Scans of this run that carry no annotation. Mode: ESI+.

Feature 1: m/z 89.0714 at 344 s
61.0483; 6,
72.0451; 100,
72.0814; 31,
84.8818; 6,
89.0715; 19

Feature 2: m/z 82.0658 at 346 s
53.0029; 45,
53.9982; 7,
56.0142; 3,
62.0245; 54,
67.9899; 7,
71.0298; 100,
78.0092; 5,
80.0351; 6,
82.0656; 6

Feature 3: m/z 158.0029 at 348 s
56.9654; 4,
63.0028; 2,
78.9977; 8,
95.0860; 2,
97.0082; 17,
102.0916; 2,
106.9924; 62,
111.9687; 12,
117.0225; 3,
125.0028; 100,
129.9790; 4,
130.0077; 1,
135.0329; 2,
135.8680; 2,
139.9638; 3,
148.0180; 2,
158.0026; 4

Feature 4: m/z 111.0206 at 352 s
56.9655; 6,
60.0451; 4,
70.0133; 2,
74.9760; 2,
77.9993; 2,
78.9996; 14,
79.0185; 8,
87.0046; 2,
88.0049; 100,
97.0101; 15

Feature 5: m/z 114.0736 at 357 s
53.0277; 1,
62.0246; 2,
69.0705; 2,
71.0298; 6,
72.9378; 38,
73.0475; 85,
75.0266; 2,
77.0389; 2,
77.8807; 2,
79.0547; 4,
90.9482; 14,
91.0010; 10,
91.0579; 100,
96.0816; 2,
97.0653; 2,
106.8824; 1

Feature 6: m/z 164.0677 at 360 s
82.0144; 47,
100.0248; 92,
104.0092; 5,
112.1188; 3,
118.0351; 32,
122.0195; 100,
123.0406; 8,
136.0455; 3,
140.9731; 3,
141.0508; 13,
146.0298; 6,
155.8805; 3,
159.0618; 3

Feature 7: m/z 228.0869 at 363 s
55.9352; 8,
105.9352; 13,
114.9718; 5,
118.9429; 5,
128.9511; 35,
135.9454; 10,
145.9299; 10,
146.9615; 11,
154.0499; 16,
155.0579; 17,
163.9404; 100,
163.9650; 7,
164.0343; 7,
181.9510; 41,
186.9565; 40,
196.0606; 14,
204.9647; 16,
228.0868; 23

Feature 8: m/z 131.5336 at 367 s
53.9951; 4,
78.9996; 13,
79.0186; 9,
80.9933; 6,
88.0048; 100,
91.0579; 6,
97.0104; 9,
99.0039; 17,
100.9317; 4,
104.0090; 7,
115.9642; 11,
122.0194; 50

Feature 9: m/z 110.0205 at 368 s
68.9943; 2,
72.9378; 3,
77.9994; 94,
87.0047; 100,
96.0099; 1

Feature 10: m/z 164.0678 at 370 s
65.8837; 2,
82.0144; 45,
97.9623; 2,
100.0249; 100,
118.0352; 29,
122.0196; 17,
123.0406; 10,
136.0455; 3,
140.0298; 4,
140.9723; 2,
141.0509; 8,
146.0296; 3

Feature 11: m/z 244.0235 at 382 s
52.0318; 6,
82.0144; 13,
86.0974; 6,
100.0247; 19,
110.0041; 7,
114.9718; 8,
128.9509; 27,
130.0081; 8,
130.9664; 16,
133.9745; 10,
143.9969; 6,
148.9772; 25,
161.9701; 11,
179.9811; 100,
197.9918; 83,
202.9970; 15,
220.9059; 9,
225.9955; 10

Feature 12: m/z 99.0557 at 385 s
56.9655; 18,
77.9993; 28,
87.0047; 30,
88.0047; 47,
97.0101; 18,
99.0557; 100

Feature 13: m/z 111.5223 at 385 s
56.9655; 8,
57.9355; 1,
59.9183; 1,
60.0451; 5,
61.9725; 1,
70.0658; 2,
77.0175; 1,
78.9996; 16,
79.0185; 8,
79.9973; 11,
84.0446; 1,
88.0048; 100,
89.0025; 73,
97.0100; 12,
98.0077; 12

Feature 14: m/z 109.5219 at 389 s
68.9941; 1,
72.9378; 2,
77.0017; 2,
77.9994; 79,
86.0070; 3,
87.0046; 100,
90.9485; 1,
96.0098; 2

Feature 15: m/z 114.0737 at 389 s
61.0112; 1,
62.0246; 2,
69.0705; 1,
71.0297; 5,
72.9378; 12,
73.0475; 90,
75.0267; 2,
79.0550; 1,
90.9482; 3,
91.0011; 6,
91.0580; 100,
96.0814; 1,
114.0737; 5

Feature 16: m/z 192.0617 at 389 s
68.9829; 3,
70.8767; 2,
71.8913; 2,
82.0143; 9,
86.9933; 6,
89.9686; 3,
100.0247; 8,
110.0091; 28,
123.9645; 9,
128.0195; 100,
142.0864; 2,
146.0300; 12,
148.9774; 3,
151.0241; 5,
151.0354; 5,
166.9871; 3,
168.9404; 4,
169.0346; 13

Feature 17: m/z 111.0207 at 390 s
56.9654; 5,
60.0452; 4,
70.0131; 2,
77.9993; 1,
78.9996; 18,
79.0185; 7,
87.0046; 2,
88.0048; 100,
97.0101; 12

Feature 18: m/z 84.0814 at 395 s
52.9225; 19,
56.0502; 61,
60.0546; 20,
84.0814; 100

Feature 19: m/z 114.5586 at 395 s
56.9638; 2,
57.9247; 2,
62.0245; 6,
62.9906; 2,
69.0705; 9,
71.0298; 22,
73.0475; 84,
74.0470; 9,
74.0508; 6,
75.0268; 4,
80.9102; 2,
91.0010; 3,
91.0580; 100,
92.0581; 10,
92.0613; 9,
97.0652; 2,
110.0963; 2

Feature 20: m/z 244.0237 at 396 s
82.0144; 16,
84.9602; 5,
89.9406; 4,
100.0249; 11,
114.9717; 6,
128.9511; 17,
130.9665; 15,
133.9749; 10,
146.9614; 7,
148.9773; 17,
161.9699; 6,
174.9769; 5,
179.9812; 100,
197.9918; 47,
202.9969; 16,
216.0778; 6,
220.9063; 6,
221.0089; 7

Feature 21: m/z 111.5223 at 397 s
56.9655; 7,
60.0451; 4,
60.8894; 1,
70.0130; 1,
74.9758; 1,
78.9996; 17,
79.0185; 7,
79.9973; 9,
80.0351; 1,
88.0048; 100,
89.0025; 68,
97.0100; 15,
98.0077; 9

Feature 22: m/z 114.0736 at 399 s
61.0111; 2,
62.0246; 4,
71.0300; 4,
72.9378; 9,
73.0475; 89,
75.0267; 2,
79.0550; 1,
90.9485; 1,
91.0011; 4,
91.0580; 100,
93.0371; 1,
96.0812; 1,
110.9211; 1,
114.0737; 4

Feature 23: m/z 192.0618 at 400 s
67.9072; 2,
82.0144; 8,
86.9934; 3,
100.0248; 7,
110.0091; 28,
123.9648; 7,
128.0196; 100,
146.0301; 11,
151.0242; 3,
151.0351; 4,
166.9878; 5,
168.9400; 4,
169.0345; 12

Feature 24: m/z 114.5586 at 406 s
62.0245; 4,
69.0706; 4,
71.0298; 18,
73.0475; 76,
74.0471; 8,
74.0510; 7,
75.0266; 2,
88.1071; 2,
91.0010; 3,
91.0579; 100,
92.0576; 16,
92.0613; 8,
99.0707; 2,
107.9306; 2

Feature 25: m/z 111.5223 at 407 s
56.9654; 6,
60.0451; 5,
70.0132; 3,
74.9758; 3,
78.9996; 16,
79.0186; 8,
79.9973; 11,
88.0048; 100,
89.0025; 79,
97.0100; 10,
98.0076; 9

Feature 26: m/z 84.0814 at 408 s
55.0005; 23,
56.0502; 59,
84.0813; 100

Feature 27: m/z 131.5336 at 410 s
73.0476; 3,
78.9996; 12,
79.0186; 8,
88.0049; 100,
88.0238; 13,
89.9404; 3,
91.0579; 6,
97.0104; 18,
99.0039; 10,
100.0142; 2,
104.0092; 3,
115.9645; 11,
117.0644; 3,
122.0196; 30,
123.0690; 3

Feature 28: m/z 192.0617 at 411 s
57.0061; 2,
68.9829; 3,
78.0347; 2,
82.0145; 6,
86.9932; 4,
96.9957; 3,
99.8854; 2,
100.0247; 6,
110.0091; 26,
120.0035; 2,
123.9647; 5,
128.0195; 100,
146.0299; 9,
151.0244; 4,
151.0353; 7,
168.9403; 5,
169.0348; 8,
189.9068; 2

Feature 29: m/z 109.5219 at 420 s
68.9942; 2,
72.9379; 2,
74.9983; 1,
77.0017; 2,
77.9995; 82,
86.0070; 3,
87.0047; 100,
90.9483; 1,
96.0097; 2

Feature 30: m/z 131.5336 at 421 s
73.0475; 8,
78.9995; 17,
79.0186; 14,
85.9521; 3,
88.0049; 100,
91.0579; 5,
97.0102; 16,
99.0038; 11,
104.0091; 4,
115.9644; 11,
116.9725; 4,
122.0196; 27,
127.9184; 3

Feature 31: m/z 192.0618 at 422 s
82.0144; 5,
98.0606; 4,
100.0248; 10,
104.0532; 3,
110.0090; 34,
123.9646; 10,
128.0196; 100,
144.0655; 6,
146.0300; 14,
146.9806; 3,
148.9771; 3,
150.0585; 7,
151.0245; 4,
151.0351; 7,
166.9877; 3,
168.9400; 5,
169.0279; 3,
169.0344; 11

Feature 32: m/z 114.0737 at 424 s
62.0246; 2,
70.0659; 10,
71.0297; 6,
72.9379; 5,
73.0475; 100,
75.0267; 2,
78.9145; 1,
79.0548; 1,
90.9482; 1,
91.0012; 3,
91.0580; 75,
100.0065; 2

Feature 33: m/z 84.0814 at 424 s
56.0502; 55,
77.8776; 21,
84.0814; 100

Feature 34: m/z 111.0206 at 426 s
56.9655; 5,
60.0451; 3,
77.9994; 2,
78.9996; 11,
79.0185; 7,
87.0048; 2,
88.0049; 100,
97.0101; 15

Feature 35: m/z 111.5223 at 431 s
56.9655; 5,
60.0451; 4,
78.9997; 15,
79.0185; 7,
79.9972; 13,
80.0349; 2,
88.0048; 100,
89.0026; 81,
97.0100; 15,
97.0394; 1,
98.0078; 9

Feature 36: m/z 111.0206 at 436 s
56.9655; 5,
60.0451; 3,
70.0131; 1,
77.9994; 1,
78.9996; 17,
79.0186; 5,
87.0045; 2,
88.0049; 100,
97.0100; 13

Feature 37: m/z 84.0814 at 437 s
56.0501; 71,
58.9439; 25,
84.0813; 100

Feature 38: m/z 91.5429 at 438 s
51.9756; 20,
65.0392; 100,
68.0755; 18

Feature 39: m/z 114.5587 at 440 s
61.0110; 2,
62.0245; 3,
69.0705; 2,
71.0298; 17,
73.0474; 100,
74.0470; 13,
74.0507; 8,
91.0579; 98,
92.0575; 12,
92.0613; 7

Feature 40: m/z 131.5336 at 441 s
73.0476; 4,
78.9996; 11,
79.0186; 7,
88.0048; 100,
91.0579; 5,
97.0101; 15,
99.0038; 8,
100.0144; 4,
104.0090; 2,
111.0206; 3,
115.9644; 7,
122.0194; 20

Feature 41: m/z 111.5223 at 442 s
56.9655; 6,
60.0451; 4,
70.0133; 1,
78.9995; 13,
79.0184; 6,
79.9973; 13,
88.0048; 100,
89.0025; 66,
97.0100; 12,
98.0077; 9

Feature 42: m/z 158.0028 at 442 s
56.9655; 2,
63.0028; 3,
74.9383; 2,
76.9187; 2,
78.9976; 14,
83.9733; 2,
95.0861; 2,
97.0081; 17,
106.9924; 83,
112.0761; 3,
113.0074; 2,
115.9644; 5,
116.9678; 4,
116.9767; 3,
125.0028; 100,
130.0082; 3,
148.0182; 3,
158.0029; 7

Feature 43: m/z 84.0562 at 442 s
56.0502; 19,
84.0562; 100

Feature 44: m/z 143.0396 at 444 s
58.8980; 5,
73.9127; 6,
97.0079; 14,
102.0136; 13,
120.0238; 100

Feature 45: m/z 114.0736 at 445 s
61.0111; 2,
62.0245; 1,
71.0298; 6,
72.9379; 4,
73.0475; 100,
75.0266; 2,
90.9484; 1,
91.0012; 3,
91.0579; 70,
114.0738; 4

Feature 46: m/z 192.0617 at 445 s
68.9827; 3,
71.0232; 2,
82.0143; 7,
86.9932; 3,
100.0248; 6,
110.0090; 30,
113.9637; 3,
123.9643; 7,
128.0195; 100,
146.0298; 11,
150.9295; 2,
151.0245; 4,
151.0353; 8,
166.9877; 3,
168.1784; 2,
168.9400; 3,
168.9763; 3,
169.0347; 11

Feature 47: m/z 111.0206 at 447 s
56.9655; 4,
60.0451; 3,
69.9942; 1,
70.0132; 2,
77.9994; 1,
78.9996; 17,
79.0185; 5,
87.0046; 1,
88.0048; 100,
97.0101; 11

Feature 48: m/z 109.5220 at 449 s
67.0549; 1,
68.9942; 2,
72.9378; 2,
74.9983; 2,
77.0017; 2,
77.9994; 79,
86.0070; 4,
87.0046; 100,
90.9483; 2,
96.0099; 2

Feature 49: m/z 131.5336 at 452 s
73.0474; 3,
78.9995; 11,
79.0184; 10,
80.9931; 3,
85.0515; 2,
86.0969; 2,
88.0048; 100,
91.0579; 6,
97.0102; 19,
99.0037; 10,
104.0092; 3,
111.0205; 6,
115.9645; 11,
116.9717; 3,
122.0195; 24

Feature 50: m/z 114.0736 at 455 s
62.0246; 2,
62.9539; 1,
67.0629; 1,
71.0300; 4,
71.0510; 1,
72.9380; 3,
73.0474; 100,
75.0269; 2,
75.8864; 1,
81.0700; 1,
88.9507; 1,
91.0015; 3,
91.0579; 72,
114.0741; 4

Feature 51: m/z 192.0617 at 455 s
68.9828; 2,
82.0144; 8,
85.0330; 2,
86.9934; 3,
99.9540; 2,
100.0248; 7,
110.0091; 30,
123.9647; 6,
128.0196; 100,
146.0302; 8,
148.9772; 2,
151.0244; 3,
151.0354; 9,
162.9054; 2,
166.9879; 2,
168.9403; 5,
169.0349; 10,
187.0186; 2

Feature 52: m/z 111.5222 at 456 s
56.9655; 6,
60.0181; 1,
60.0451; 4,
78.9996; 18,
79.0185; 7,
79.9973; 15,
88.0049; 100,
89.0026; 71,
89.0401; 2,
93.0074; 1,
97.0101; 11,
98.0077; 11

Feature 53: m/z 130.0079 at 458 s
70.0659; 4,
78.9976; 31,
85.0075; 11,
87.0157; 6,
97.0081; 100,
102.0137; 7,
108.1113; 3,
120.0238; 43,
120.9487; 4,
125.0028; 4,
126.9720; 7,
130.0082; 9

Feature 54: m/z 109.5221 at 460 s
65.9931; 1,
67.0548; 2,
68.9940; 2,
72.9377; 2,
74.9983; 3,
77.0017; 2,
77.9994; 72,
86.0069; 4,
87.0046; 100,
90.9482; 1

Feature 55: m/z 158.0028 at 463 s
62.0246; 1,
63.0028; 2,
78.9976; 8,
97.0081; 16,
106.9924; 67,
114.9766; 2,
115.9645; 5,
116.9678; 5,
125.0028; 100,
130.0084; 3,
148.0185; 4,
158.0030; 4

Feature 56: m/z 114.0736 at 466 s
62.0245; 3,
71.0296; 3,
72.9378; 2,
73.0475; 100,
75.0267; 2,
91.0011; 1,
91.0579; 53,
114.0739; 4

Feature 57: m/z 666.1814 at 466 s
70.0657; 3,
86.0970; 5,
120.0809; 4,
143.0946; 3,
159.0909; 2,
223.0416; 8,
241.0520; 25,
254.0608; 4,
282.0547; 7,
283.0627; 84,
285.0417; 6,
300.0652; 4,
311.9059; 2,
342.0758; 100,
396.1401; 2,
513.9882; 2,
567.9455; 2,
647.7704; 2

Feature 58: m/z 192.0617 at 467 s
68.9828; 2,
82.0143; 7,
86.9932; 4,
100.0247; 5,
105.0037; 2,
106.0653; 2,
110.0092; 29,
118.0348; 2,
122.9699; 2,
123.9643; 9,
128.0195; 100,
146.0302; 11,
148.9771; 3,
151.0249; 3,
151.0354; 7,
168.9397; 3,
169.0351; 9,
169.0524; 2

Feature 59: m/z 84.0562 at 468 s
56.0501; 19,
84.0562; 100

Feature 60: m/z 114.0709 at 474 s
56.0055; 5,
62.0246; 13,
69.0707; 6,
71.0298; 41,
72.0285; 11,
73.0475; 38,
74.0471; 94,
74.0508; 47,
91.0579; 56,
92.0574; 100,
92.0612; 63

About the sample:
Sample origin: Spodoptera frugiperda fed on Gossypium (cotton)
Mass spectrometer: Q Exactive
Preparation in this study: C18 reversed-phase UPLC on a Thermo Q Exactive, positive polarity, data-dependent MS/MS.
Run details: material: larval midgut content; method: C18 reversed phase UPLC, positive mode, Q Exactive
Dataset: Massive Cotton pos gutcontent faeces
